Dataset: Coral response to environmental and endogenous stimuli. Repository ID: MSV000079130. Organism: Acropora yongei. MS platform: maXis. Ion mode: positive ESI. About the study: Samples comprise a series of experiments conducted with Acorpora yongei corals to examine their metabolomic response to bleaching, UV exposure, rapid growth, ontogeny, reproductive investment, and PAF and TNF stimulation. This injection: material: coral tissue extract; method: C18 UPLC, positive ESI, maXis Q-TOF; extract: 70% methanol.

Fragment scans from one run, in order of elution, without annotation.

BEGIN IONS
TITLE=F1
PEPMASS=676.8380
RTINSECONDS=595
158.9643 44
164.0849 17
200.9521 100
226.9556 41
264.9276 18
265.9554 23
268.9427 35
270.9808 20
336.9290 21
378.9210 18
384.9651 20
404.9123 19
573.9205 17
582.8755 19
END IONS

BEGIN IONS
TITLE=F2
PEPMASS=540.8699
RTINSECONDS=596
111.1247 18
129.9902 13
135.0000 25
158.9656 32
179.1452 15
190.9225 15
200.9529 100
201.9475 14
223.0970 16
226.9492 16
308.8723 13
320.8740 13
372.9592 16
499.4245 17
END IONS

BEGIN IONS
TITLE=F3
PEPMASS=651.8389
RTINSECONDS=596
135.0069 16
158.9678 32
226.9532 100
242.9298 41
243.9435 30
294.2135 14
294.8898 17
294.9377 20
313.9399 15
321.8561 17
378.9247 17
424.8590 16
468.8718 16
587.5549 29
END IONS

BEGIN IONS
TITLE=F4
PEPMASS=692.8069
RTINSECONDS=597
90.9739 19
200.9523 54
216.9228 23
226.9532 100
227.9566 16
266.8714 16
352.8959 22
353.9262 15
401.9345 16
406.9012 15
420.8867 24
421.9311 18
466.2253 15
535.8548 17
END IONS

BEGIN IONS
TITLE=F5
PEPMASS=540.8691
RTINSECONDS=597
90.9777 16
129.9880 16
133.9868 15
135.0024 18
200.9535 100
249.1579 20
254.8794 15
270.9804 15
294.8729 17
444.3159 19
471.3360 15
537.8102 16
539.2836 19
539.3205 20
END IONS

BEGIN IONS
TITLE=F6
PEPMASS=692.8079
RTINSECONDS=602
158.9673 19
200.9568 20
216.9258 22
218.9231 16
226.9518 100
265.9685 19
270.9804 15
294.9356 28
398.8922 14
412.9494 15
434.9190 16
472.8321 15
544.8622 15
570.8829 17
END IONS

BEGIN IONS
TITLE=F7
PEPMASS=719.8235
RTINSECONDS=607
158.9671 20
226.9498 100
227.9521 28
243.9451 33
310.8334 18
310.9269 18
336.9234 18
379.9164 23
380.9450 21
430.9099 20
463.7825 18
564.3430 20
587.5007 17
653.5559 17
END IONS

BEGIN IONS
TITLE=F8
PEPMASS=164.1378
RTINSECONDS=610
80.0902 10
106.0624 7
107.0733 9
108.0839 7
119.0655 8
120.0801 8
121.0891 8
131.0757 7
134.0962 83
135.1049 100
136.1069 12
148.1151 32
149.1199 41
150.1141 7
END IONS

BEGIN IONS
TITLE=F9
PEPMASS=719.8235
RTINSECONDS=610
158.9655 28
226.9517 100
244.9718 16
294.9444 15
326.9095 16
363.9433 16
378.8969 16
378.9097 17
404.9237 14
430.9118 28
489.3259 18
599.8853 17
687.4254 16
716.5300 23
END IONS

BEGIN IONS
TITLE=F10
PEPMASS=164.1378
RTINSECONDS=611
93.0603 9
107.0876 16
120.0803 26
121.0907 15
122.0963 10
131.0771 10
133.0797 7
134.0970 50
135.1049 100
145.0732 8
147.0937 8
148.1127 32
149.1223 34
162.1300 10
END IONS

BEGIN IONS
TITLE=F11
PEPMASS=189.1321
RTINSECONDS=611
101.9646 22
132.0858 15
134.0965 100
134.9465 20
135.1038 15
144.0849 18
149.1216 64
156.0804 18
160.1116 18
171.0945 15
172.1008 14
173.1109 21
174.1245 26
175.1163 19
END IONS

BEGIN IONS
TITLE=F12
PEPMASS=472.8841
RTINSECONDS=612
129.9877 18
158.9707 18
164.9345 26
200.9535 100
219.2107 21
226.9489 18
231.1523 26
266.9944 18
284.1451 16
294.9439 16
336.9381 47
337.0075 15
337.8666 21
471.3280 25
END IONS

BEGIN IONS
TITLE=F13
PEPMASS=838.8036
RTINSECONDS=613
158.9636 17
226.9520 74
227.9570 15
362.9280 88
389.3389 14
430.9162 100
431.9169 19
432.9148 18
498.8909 92
498.9531 13
506.8391 15
522.7965 13
608.2995 12
699.2224 18
END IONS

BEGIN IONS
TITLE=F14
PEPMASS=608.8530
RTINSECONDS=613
124.0489 10
141.8293 10
158.9622 14
200.9526 100
226.9569 14
232.9262 9
244.9442 10
265.9572 14
268.9692 9
299.0498 10
336.9236 14
430.9187 10
452.9823 10
576.3782 9
END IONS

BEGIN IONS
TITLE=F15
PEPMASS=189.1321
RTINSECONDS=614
91.0518 15
106.9068 16
121.0857 17
134.0975 100
135.0975 13
138.0955 18
146.0966 15
148.1117 18
149.1231 77
150.1254 15
151.1282 16
159.0888 29
159.1164 15
174.1304 17
END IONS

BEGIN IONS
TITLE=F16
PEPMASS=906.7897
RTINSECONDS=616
158.9638 23
218.9193 18
226.9520 100
294.9460 26
362.9284 64
364.9238 16
369.9862 14
397.2517 16
421.8898 15
430.9138 77
498.8928 16
566.8820 30
634.8745 35
670.8611 17
END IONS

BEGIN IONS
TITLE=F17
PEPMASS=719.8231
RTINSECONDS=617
110.0696 18
158.9666 33
181.0838 20
226.9527 100
232.9104 17
242.9254 20
243.9429 35
310.9353 18
337.9358 19
345.2406 18
366.8989 19
378.1919 18
391.3195 24
447.8199 18
END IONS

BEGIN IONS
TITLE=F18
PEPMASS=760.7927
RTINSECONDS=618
200.9535 19
216.9208 58
226.9524 100
336.9278 28
343.2260 24
353.9267 25
354.8965 20
362.9247 40
420.8945 32
488.8853 18
514.3271 19
515.8945 18
559.8013 18
623.1396 22
END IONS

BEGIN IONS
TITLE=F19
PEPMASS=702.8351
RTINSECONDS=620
150.1270 9
158.9651 20
193.0823 7
226.9535 100
228.9559 14
294.9426 12
318.9786 7
362.9300 28
407.8944 6
430.9140 23
431.9151 6
529.4672 6
599.7808 7
699.4296 6
END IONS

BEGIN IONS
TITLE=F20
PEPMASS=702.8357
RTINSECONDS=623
158.9632 17
174.9404 9
226.9529 100
226.9903 6
228.9635 9
250.1170 6
294.9370 23
359.8971 6
362.9283 35
363.9325 9
430.9239 13
434.9027 8
566.8959 10
700.5552 6
END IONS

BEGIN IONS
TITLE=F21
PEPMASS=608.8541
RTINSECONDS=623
90.9740 9
200.9530 100
201.9478 8
226.9524 16
250.9518 8
270.9763 9
277.1812 8
320.8611 8
336.9284 17
362.9333 9
383.2492 8
388.8526 9
432.2961 9
445.2731 10
END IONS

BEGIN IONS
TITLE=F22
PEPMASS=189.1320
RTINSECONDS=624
106.0666 17
107.0836 15
116.0580 16
121.0810 15
128.9664 14
134.0976 100
145.0858 20
148.1116 20
149.1238 67
150.1234 17
160.1152 19
171.0997 22
173.1075 14
187.1272 15
END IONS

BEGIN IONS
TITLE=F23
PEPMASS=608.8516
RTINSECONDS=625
158.9610 27
197.9791 13
200.9518 88
226.9515 20
265.9561 26
266.9684 22
268.9327 17
268.9732 16
270.9786 14
294.9415 15
336.9306 100
404.9138 32
405.9346 14
472.9007 27
END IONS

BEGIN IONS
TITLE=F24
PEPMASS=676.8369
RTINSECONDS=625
158.9655 27
200.9534 34
226.9517 43
227.9603 18
265.9601 18
270.9777 28
333.9573 20
336.9278 100
362.9240 22
404.9153 78
430.9318 18
472.9072 51
502.8896 17
540.8793 23
END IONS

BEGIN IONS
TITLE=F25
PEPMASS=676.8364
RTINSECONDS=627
158.9603 21
200.9532 24
206.0773 18
226.9495 35
244.0631 23
265.9678 27
270.9799 30
336.9286 100
336.9673 16
362.9249 23
404.9173 21
472.9040 55
537.9315 19
596.3807 18
END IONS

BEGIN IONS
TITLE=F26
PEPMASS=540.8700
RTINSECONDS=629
135.0048 16
158.9643 23
161.0730 13
189.0466 16
200.9523 100
203.0694 13
263.1268 19
268.8685 15
270.9774 14
331.2284 14
381.2067 15
468.9028 14
497.3594 19
502.4840 18
END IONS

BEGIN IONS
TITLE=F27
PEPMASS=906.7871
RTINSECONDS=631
158.9646 16
200.9420 18
226.9520 84
355.2229 18
362.9320 47
363.9293 25
430.9164 100
474.9591 16
498.8997 55
499.9131 22
523.3657 18
566.8931 36
634.8784 49
676.8628 17
END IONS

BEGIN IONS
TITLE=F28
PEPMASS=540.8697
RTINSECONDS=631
129.9894 13
132.9659 13
151.0376 14
158.9602 13
182.0847 12
197.9751 18
200.9538 100
226.9512 17
251.1282 15
252.8721 15
268.9422 15
285.1866 15
291.8833 15
496.3738 15
END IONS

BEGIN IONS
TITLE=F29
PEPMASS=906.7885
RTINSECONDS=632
158.9644 26
226.9523 68
294.9465 17
310.9322 20
361.9155 19
362.9276 72
430.9128 94
472.9139 22
498.9063 100
520.2331 17
566.8900 44
567.8850 21
634.8779 29
770.8675 17
END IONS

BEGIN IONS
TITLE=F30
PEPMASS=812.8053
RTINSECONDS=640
150.1360 20
158.9603 18
226.9510 100
227.0136 19
258.9138 25
270.9756 18
336.9257 29
404.9153 32
430.9117 23
540.8900 26
608.8700 49
650.8724 20
676.8670 29
746.2270 21
END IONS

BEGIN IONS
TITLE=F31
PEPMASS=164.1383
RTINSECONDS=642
107.0712 7
109.0782 7
120.0787 13
121.0900 6
122.0818 6
134.0972 79
135.1050 100
136.1039 10
137.1171 6
145.0686 7
148.1125 14
149.1209 37
161.9707 7
162.1353 6
END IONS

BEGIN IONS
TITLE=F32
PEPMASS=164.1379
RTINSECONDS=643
91.0556 7
106.0688 9
115.0560 7
117.0565 9
120.0816 23
121.0872 10
124.0779 7
132.0800 9
134.0971 86
135.1050 100
136.1059 14
137.1149 7
148.1129 35
149.1203 29
END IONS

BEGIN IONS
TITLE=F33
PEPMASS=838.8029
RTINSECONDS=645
158.9633 15
226.9532 36
227.9448 21
362.9297 55
430.9141 100
498.9029 54
501.9126 15
566.8878 66
567.8819 30
634.8746 28
702.8607 34
770.8584 22
771.8648 18
828.8300 14
END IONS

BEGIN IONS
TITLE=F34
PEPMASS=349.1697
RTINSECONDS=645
164.1411 100
216.0406 69
228.0290 71
256.2571 75
332.2177 85
335.1624 71
END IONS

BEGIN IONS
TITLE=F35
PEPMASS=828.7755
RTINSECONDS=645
158.9653 29
217.9491 17
226.9514 100
362.9188 20
430.9085 24
474.9986 18
489.9924 18
556.8632 18
566.9055 32
692.8427 19
693.8484 18
760.8497 18
765.6152 17
783.2043 17
END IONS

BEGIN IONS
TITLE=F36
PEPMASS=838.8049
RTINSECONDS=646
158.9645 11
226.9537 84
294.9382 35
362.9288 100
404.9106 13
430.9150 75
431.0338 12
431.9369 25
472.9046 13
498.9025 32
519.8830 11
534.2842 13
566.8798 14
628.8340 11
END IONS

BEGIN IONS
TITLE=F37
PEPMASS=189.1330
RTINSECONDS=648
106.9025 11
108.0807 22
128.0505 13
134.0969 100
135.1033 32
143.0787 17
145.0805 15
149.1234 55
150.1240 20
158.0835 20
160.1198 14
161.1156 19
172.1122 22
173.1076 28
END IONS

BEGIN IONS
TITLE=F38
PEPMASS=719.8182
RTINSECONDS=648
158.9650 27
193.0844 12
226.9542 100
226.9989 12
242.9194 13
243.9496 30
294.9326 22
311.9276 21
379.9191 18
381.9133 13
404.9201 14
447.9008 18
463.2732 13
488.8071 13
END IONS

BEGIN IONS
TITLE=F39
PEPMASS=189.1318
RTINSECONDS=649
106.9109 8
107.0714 14
118.0629 10
134.0978 100
135.1073 16
148.1125 14
149.1210 47
149.1529 17
150.1250 14
159.0963 12
160.1009 14
172.1018 20
173.1053 8
174.1199 13
END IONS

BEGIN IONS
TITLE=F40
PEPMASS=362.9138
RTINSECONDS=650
90.9792 17
158.9655 100
226.9522 56
228.9695 23
230.0579 22
231.0732 29
232.0423 20
232.0635 15
238.0714 13
295.1143 19
358.4207 9
361.2520 13
END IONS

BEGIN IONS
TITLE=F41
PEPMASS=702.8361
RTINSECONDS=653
158.9641 13
204.8818 4
226.9519 100
227.9525 4
228.9545 7
294.9380 17
362.0092 4
362.9258 29
364.9193 4
373.9465 4
380.1100 5
430.9183 15
498.8183 4
501.4486 5
END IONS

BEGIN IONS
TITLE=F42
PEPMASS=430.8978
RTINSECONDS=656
90.9790 16
146.9999 7
158.9652 100
159.9735 8
162.0240 10
226.9555 18
227.9597 8
229.9472 11
301.1738 8
311.2903 19
324.1454 7
378.2551 8
429.2393 7
429.3098 8
END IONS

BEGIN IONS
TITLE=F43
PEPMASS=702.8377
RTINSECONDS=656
158.9673 14
175.0667 4
226.9531 100
243.9476 5
265.9652 4
294.9417 25
362.9276 19
430.9186 7
498.9179 5
501.0673 4
563.4465 4
645.5285 5
686.5717 4
700.3810 4
END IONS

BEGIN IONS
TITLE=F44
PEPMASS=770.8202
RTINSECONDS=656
158.9664 23
226.9534 100
227.9531 19
294.9429 39
352.8991 11
362.9283 79
363.9261 11
364.9206 9
430.9136 61
498.8957 12
524.8237 11
552.1146 9
559.9327 9
566.9003 10
END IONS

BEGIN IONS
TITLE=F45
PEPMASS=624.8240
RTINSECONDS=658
158.9654 18
198.0891 19
217.9287 18
218.9206 35
226.9515 100
271.1446 22
294.9428 35
352.8978 38
420.8852 24
421.3353 28
422.8787 26
430.9155 33
434.8906 21
622.5440 20
END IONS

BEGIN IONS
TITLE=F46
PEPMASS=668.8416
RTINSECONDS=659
200.9561 18
226.9523 100
294.9393 18
336.9498 15
362.9288 42
394.8838 19
394.9352 16
396.8819 22
404.9166 25
417.2310 18
430.9101 29
430.9158 24
456.3477 16
566.8920 22
END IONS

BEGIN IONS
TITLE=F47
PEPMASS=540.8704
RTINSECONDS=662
135.0013 14
158.9646 18
200.9520 100
202.9984 15
226.9497 19
237.1123 15
265.9686 13
268.9662 13
271.1575 15
351.2136 13
506.8647 13
507.8034 14
537.9628 15
539.3669 15
END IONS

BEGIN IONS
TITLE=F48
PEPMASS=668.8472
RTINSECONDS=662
158.9679 36
200.9535 30
226.9541 100
242.9210 20
243.9542 17
284.2667 19
294.9352 18
326.9040 27
345.6562 18
362.9306 21
428.9509 18
436.3107 19
488.8784 16
599.3304 18
END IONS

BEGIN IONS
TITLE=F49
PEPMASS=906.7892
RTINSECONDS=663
226.9539 92
268.9602 11
294.9338 20
334.9262 11
362.9309 79
363.9437 14
430.9164 100
498.9041 71
499.9077 13
566.8961 22
582.8481 15
634.8804 15
702.8746 12
824.8026 11
END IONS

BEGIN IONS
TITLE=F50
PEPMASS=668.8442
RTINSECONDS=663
135.0027 16
158.9629 23
200.9637 21
226.9545 100
242.9276 16
243.9430 16
294.1426 16
300.1082 15
326.8972 20
362.9340 25
422.8608 17
431.9203 17
437.0892 15
543.5218 16
END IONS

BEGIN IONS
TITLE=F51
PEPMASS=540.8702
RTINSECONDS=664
106.9540 10
129.9851 12
130.9928 9
135.0034 16
158.9645 10
200.9547 100
264.9308 11
265.9622 10
282.2769 9
319.1912 9
336.9315 10
366.2028 10
371.2817 9
408.9030 9
END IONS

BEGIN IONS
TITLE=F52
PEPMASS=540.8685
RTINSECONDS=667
135.0036 11
158.9661 12
184.8882 9
198.9551 11
200.9532 100
201.9588 11
221.9717 10
226.9562 11
265.9657 14
270.9834 10
337.2711 13
394.1917 10
467.1968 15
539.3554 9
END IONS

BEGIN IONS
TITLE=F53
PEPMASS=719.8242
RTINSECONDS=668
153.0497 17
158.9662 46
199.0927 19
200.9560 20
226.9541 100
242.9251 18
243.9455 30
270.9768 20
310.9301 17
362.9341 19
378.9200 19
435.3254 19
472.8955 20
530.8815 18
END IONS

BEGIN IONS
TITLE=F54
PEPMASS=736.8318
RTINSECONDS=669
158.9646 13
226.9509 100
228.9665 18
255.1326 17
294.9384 22
299.0797 16
362.9237 20
363.9191 17
430.9109 29
498.9109 17
532.8600 13
566.9048 20
626.8332 15
702.8713 16
END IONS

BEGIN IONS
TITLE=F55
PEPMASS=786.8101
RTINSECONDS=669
158.9624 20
200.9541 16
226.9497 100
257.0019 16
294.1339 15
311.9321 15
362.9235 38
404.9101 24
447.1039 16
447.8992 23
455.3048 15
498.9158 28
556.8453 15
592.8324 17
END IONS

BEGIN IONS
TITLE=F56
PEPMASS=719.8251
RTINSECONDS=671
118.9680 15
129.9875 19
158.9628 40
180.1022 15
200.9522 22
226.9520 100
264.9753 15
310.9302 23
336.9401 27
362.9290 31
378.9149 39
379.9107 22
447.9064 15
621.8309 17
END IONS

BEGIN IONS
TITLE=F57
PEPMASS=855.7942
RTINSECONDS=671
226.9516 100
261.1181 20
336.9377 27
339.0414 19
362.9222 46
446.8911 19
447.8987 26
498.8946 31
502.9381 25
514.9117 34
566.9047 28
582.8857 36
651.8643 20
652.8909 20
END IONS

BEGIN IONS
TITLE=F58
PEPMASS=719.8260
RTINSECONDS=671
158.9651 27
226.9530 100
239.0007 16
242.9462 20
243.9446 23
294.9434 30
309.9927 15
362.9319 35
378.8889 22
378.9264 23
379.9122 24
618.3693 15
684.4459 15
717.4330 18
END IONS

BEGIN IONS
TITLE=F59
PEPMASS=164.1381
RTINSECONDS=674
103.0571 7
108.0850 7
117.0693 13
119.0706 7
120.0811 27
121.0888 18
122.0886 6
134.0987 46
135.1049 100
136.1080 18
137.1103 7
148.1142 8
149.1210 21
150.1292 6
END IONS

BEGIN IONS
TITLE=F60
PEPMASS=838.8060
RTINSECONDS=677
129.9873 8
158.9651 14
226.9537 100
294.9421 26
295.9560 10
362.9296 52
363.9277 12
364.9347 15
430.9163 69
498.9063 21
499.9373 8
566.8937 16
634.8812 9
769.5585 10
END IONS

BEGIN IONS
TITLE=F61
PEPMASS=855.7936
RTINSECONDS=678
200.9538 33
209.0746 20
226.9512 100
336.9271 28
362.9267 31
379.9313 21
402.1111 19
420.9272 21
430.9111 24
472.8956 28
583.8709 41
605.8592 19
607.9379 20
812.8149 19
END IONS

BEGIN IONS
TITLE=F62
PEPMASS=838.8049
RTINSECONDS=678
158.9629 8
212.0577 8
226.9539 100
294.9442 17
362.9271 91
422.8811 8
430.9170 80
431.9166 12
498.9042 28
505.8730 8
557.8494 8
566.8914 17
634.8682 12
634.9030 15
END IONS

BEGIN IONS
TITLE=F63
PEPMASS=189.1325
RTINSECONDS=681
100.0786 17
118.9707 14
121.0879 13
134.0974 71
135.1005 29
147.1065 13
148.1127 18
149.1212 100
158.0988 13
159.1025 17
160.0869 17
160.1120 14
174.1182 13
175.1405 14
END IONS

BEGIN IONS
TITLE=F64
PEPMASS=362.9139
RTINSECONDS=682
90.9792 38
121.0659 15
137.0659 17
141.0531 13
150.1267 13
158.9659 100
164.9401 15
176.9757 22
217.1242 11
226.9512 48
227.0382 14
228.9554 14
242.0563 19
303.1976 13
END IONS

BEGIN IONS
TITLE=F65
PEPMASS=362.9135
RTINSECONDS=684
90.9790 24
113.0654 13
158.9664 100
162.9931 13
215.0734 12
226.9504 53
227.1402 13
230.0627 18
233.1451 10
240.0572 13
341.1826 12
347.2304 15
357.0334 13
361.2042 10
END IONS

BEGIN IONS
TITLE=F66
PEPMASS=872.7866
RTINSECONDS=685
226.9529 100
283.9782 13
294.9414 13
336.9208 13
362.9308 22
404.9048 28
446.8955 15
498.9013 18
566.8826 14
583.8685 13
600.8798 16
605.9072 13
624.8395 14
702.8604 16
END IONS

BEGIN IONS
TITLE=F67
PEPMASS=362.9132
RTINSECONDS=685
90.9762 21
114.0517 8
148.1073 14
158.9660 100
159.9761 16
160.8180 11
160.9088 12
179.0683 11
226.9522 18
229.0760 9
230.0625 16
241.0574 11
242.0533 10
361.1479 12
END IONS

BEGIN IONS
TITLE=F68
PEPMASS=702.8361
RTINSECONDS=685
158.9684 15
226.9533 100
228.9567 6
294.9409 12
303.0003 3
361.1366 4
362.9288 33
363.9293 4
364.9377 5
430.9120 12
431.9279 3
505.8501 4
566.8989 4
668.6531 4
END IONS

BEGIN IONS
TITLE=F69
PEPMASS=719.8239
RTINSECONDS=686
216.9220 24
226.9514 100
242.9242 26
243.9422 25
247.9563 19
269.0806 19
294.9401 28
310.9282 25
312.9256 18
323.9379 18
336.9247 29
362.9402 20
378.9092 20
447.9607 19
END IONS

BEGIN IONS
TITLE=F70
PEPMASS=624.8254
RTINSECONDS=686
107.9651 16
130.9724 17
158.9655 29
159.9812 20
200.9558 52
216.9270 25
226.9535 100
227.9539 18
230.9340 18
264.1736 17
336.9319 16
341.9146 17
389.0568 20
562.8613 17
END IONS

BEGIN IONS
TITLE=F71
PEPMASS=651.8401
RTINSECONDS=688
129.9877 18
158.9646 32
200.9523 20
226.9519 100
242.9268 26
243.9416 32
244.9314 16
268.9492 20
270.9831 22
310.9326 18
362.9255 22
378.8997 21
563.3130 17
649.4365 19
END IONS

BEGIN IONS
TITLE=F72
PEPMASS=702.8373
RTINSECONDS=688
90.9787 5
158.9625 9
172.8772 4
196.7687 5
225.9356 4
226.9527 100
227.9565 10
228.9535 5
294.9412 12
362.9260 38
430.9139 17
510.2449 5
514.8903 6
635.5245 5
END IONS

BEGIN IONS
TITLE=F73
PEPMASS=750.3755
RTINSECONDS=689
134.9998 11
158.9638 12
226.9532 11
295.0433 6
393.2832 5
406.9639 6
420.8889 5
478.8918 5
481.2333 6
709.3788 100
710.3851 42
711.3829 32
712.3856 17
712.3926 13
END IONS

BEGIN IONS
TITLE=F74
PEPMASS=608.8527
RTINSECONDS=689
135.0045 15
158.9629 22
200.9513 100
226.9512 35
253.1091 15
265.9614 25
268.9547 25
270.9787 32
336.9286 86
341.0386 14
404.9155 36
405.9256 22
472.9036 19
498.8888 15
END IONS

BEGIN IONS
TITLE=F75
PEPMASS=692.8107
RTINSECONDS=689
200.9545 48
216.9254 54
218.9205 29
226.9515 100
285.9194 29
294.9367 43
299.9037 19
311.2988 18
329.1625 20
336.9227 30
352.9017 22
362.9234 79
427.1877 20
502.8990 19
END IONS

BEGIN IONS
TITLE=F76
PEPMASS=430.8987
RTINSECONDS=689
90.9791 11
90.9984 17
150.1312 13
156.9468 14
158.9645 100
159.8423 9
159.9612 28
161.0599 10
220.9704 11
226.9516 49
226.9837 11
228.0944 12
309.2706 12
311.2863 10
END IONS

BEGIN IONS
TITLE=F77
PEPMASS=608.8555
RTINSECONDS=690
123.0444 18
150.1288 17
177.0812 17
200.9525 79
226.9523 34
243.9481 16
250.1581 16
265.9590 37
268.9615 32
270.9779 20
336.9265 100
404.9142 32
448.9076 17
514.8854 17
END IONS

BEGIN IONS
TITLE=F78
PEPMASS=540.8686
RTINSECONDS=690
197.9792 15
200.9519 100
205.0046 11
216.9213 12
226.9539 22
265.9645 13
267.1603 11
270.9821 31
299.1904 13
336.9262 69
402.9462 11
404.9157 15
492.8586 11
539.3154 11
END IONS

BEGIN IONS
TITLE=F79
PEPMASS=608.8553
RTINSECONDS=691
132.9910 17
158.9636 19
200.9533 76
226.9515 31
268.9395 17
270.9781 28
336.9311 100
337.9364 17
401.9420 19
404.9144 55
472.9063 20
486.9080 17
540.8895 20
606.4792 18
END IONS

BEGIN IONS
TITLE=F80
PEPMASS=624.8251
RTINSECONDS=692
90.9700 14
158.9666 25
205.1187 16
216.9255 26
218.9242 17
225.9027 14
226.9530 100
294.9351 14
352.9134 20
353.0203 15
436.9044 14
482.1156 20
502.8767 21
540.9060 15
END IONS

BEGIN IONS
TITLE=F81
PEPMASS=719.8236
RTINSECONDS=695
158.9656 29
216.9217 17
226.9508 100
227.9536 14
242.9386 15
242.9468 24
243.9399 33
244.9816 16
249.1357 14
336.9317 14
362.9320 17
380.9479 19
404.8980 17
582.9282 15
END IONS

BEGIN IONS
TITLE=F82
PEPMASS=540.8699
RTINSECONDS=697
107.9649 13
129.9890 13
135.0045 15
158.9628 13
160.9691 14
200.9536 100
202.9924 11
204.1111 16
226.9532 33
343.0152 12
506.8612 12
517.3184 13
538.3913 11
539.3312 14
END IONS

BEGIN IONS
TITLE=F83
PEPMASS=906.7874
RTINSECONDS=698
158.9644 23
226.9514 84
243.9388 14
270.9700 16
294.9374 21
351.9328 14
362.9265 72
363.0744 13
364.9236 19
430.9147 100
438.1905 14
498.8993 58
566.8923 44
634.8743 21
END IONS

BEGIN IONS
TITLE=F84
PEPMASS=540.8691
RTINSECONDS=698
124.0465 11
129.9877 11
135.0063 23
138.0646 14
158.9669 13
182.9662 17
184.0284 11
200.9543 100
209.1169 10
226.9510 23
227.0466 15
295.9428 12
371.2349 12
539.3514 11
END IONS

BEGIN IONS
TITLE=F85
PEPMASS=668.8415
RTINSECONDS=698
200.9557 31
226.9512 100
336.9297 35
352.8967 23
362.9290 29
404.9238 20
430.9166 44
469.1512 20
498.9047 25
530.8570 20
566.8915 28
601.8367 21
624.8329 23
635.4137 20
END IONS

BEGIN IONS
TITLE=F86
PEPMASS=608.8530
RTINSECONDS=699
158.9634 10
200.9529 100
221.9712 11
226.9545 36
239.0921 13
243.9416 11
265.9658 17
267.0057 11
270.9662 10
299.0559 10
318.9520 10
336.9308 21
355.0701 27
549.3525 11
END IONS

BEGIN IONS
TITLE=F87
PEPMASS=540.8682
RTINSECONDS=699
129.9879 16
132.9907 16
135.0018 16
197.9776 29
198.9603 14
200.9532 100
202.9919 16
207.1041 14
226.9511 48
261.2147 15
265.9741 25
335.1101 15
494.3879 17
538.3901 23
END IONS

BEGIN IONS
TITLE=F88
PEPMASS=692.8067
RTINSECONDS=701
158.9655 52
200.9549 35
216.9199 40
226.9533 100
227.9563 17
284.9069 18
352.8947 22
381.3004 18
404.9268 28
422.8839 30
430.9083 18
550.6743 17
566.8851 17
658.9299 17
END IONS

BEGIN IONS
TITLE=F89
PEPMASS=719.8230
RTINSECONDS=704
144.0657 18
158.9651 38
219.0928 18
226.9518 100
229.9617 18
242.9358 25
295.9427 17
309.9008 18
310.9303 30
362.9307 23
446.8976 18
472.9076 21
587.4958 17
605.8990 26
END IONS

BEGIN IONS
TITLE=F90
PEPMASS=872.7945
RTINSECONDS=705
158.9659 19
226.9542 100
294.9393 20
339.0643 21
362.9208 34
430.9140 43
498.9032 23
528.9115 20
540.8933 18
608.9227 19
733.8356 25
734.8333 17
803.0543 20
804.7980 25
END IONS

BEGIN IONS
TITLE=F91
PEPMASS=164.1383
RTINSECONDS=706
106.0672 8
107.0692 7
107.0857 7
118.9640 7
120.0801 40
121.0881 16
134.0742 8
134.0971 87
135.1048 100
136.1152 9
136.9702 7
148.1136 17
149.1203 25
150.1250 9
END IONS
